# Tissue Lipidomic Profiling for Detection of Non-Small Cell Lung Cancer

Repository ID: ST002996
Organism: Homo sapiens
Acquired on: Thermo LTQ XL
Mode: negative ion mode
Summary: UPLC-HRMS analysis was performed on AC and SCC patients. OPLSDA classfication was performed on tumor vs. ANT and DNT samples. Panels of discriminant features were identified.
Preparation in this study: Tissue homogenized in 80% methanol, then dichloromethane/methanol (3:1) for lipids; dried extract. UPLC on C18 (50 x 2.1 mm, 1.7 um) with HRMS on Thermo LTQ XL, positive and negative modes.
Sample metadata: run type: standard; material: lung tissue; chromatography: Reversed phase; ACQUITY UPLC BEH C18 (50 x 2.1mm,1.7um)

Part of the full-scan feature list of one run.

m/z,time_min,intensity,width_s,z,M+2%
124.998,6.17,1.1e6,7,-,-
125.899,6.17,2.9e4,29,-,-
116.024,6.23,1.0e5,25,-,-
132.866,6.25,1.1e5,7,-,-
112.984,6.29,2.4e6,8,-,-
135.030,6.29,1.1e5,63,-,-
112.984,6.39,2.2e6,5,-,-
143.035,6.41,2.6e4,36,-,-
124.998,6.43,1.1e6,12,-,-
137.023,6.47,8.4e4,113,-,-
132.866,6.53,1.9e5,23,-,-
160.841,6.53,7.5e4,6,-,-
164.835,6.53,2.6e4,18,-,-
217.865,6.53,2.5e4,7,-,-
125.899,6.57,2.8e4,6,-,-
124.998,6.59,1.0e6,13,-,-
128.966,6.61,1.5e5,56,-,-
135.030,6.61,1.0e5,8,-,-
112.984,6.75,2.1e6,10,-,-
231.931,6.75,1.8e5,5,-,-
121.028,6.75,1.5e5,18,-,-
136.998,6.75,1.2e5,54,-,-
249.977,6.75,1.1e5,5,-,-
187.941,6.75,9.7e4,5,-,-
197.807,6.75,5.8e4,7,-,-
205.839,6.75,5.6e4,5,-,-
135.030,6.85,1.0e5,37,-,-
112.984,6.91,2.2e6,7,-,-
121.003,6.93,3.0e5,7,-,-
132.866,6.99,7.8e5,5,-,-
134.863,6.99,3.9e5,5,-,-
249.977,6.99,2.9e5,5,-,-
274.959,6.99,2.8e5,6,-,-
246.964,6.99,2.7e5,6,-,-
136.862,6.99,2.4e5,5,-,-
235.925,6.99,1.9e5,5,-,-
215.867,6.99,1.7e5,4,-,-
226.800,6.99,1.5e5,6,-,-
225.896,6.99,1.4e5,4,-,-
205.839,6.99,1.3e5,5,-,-
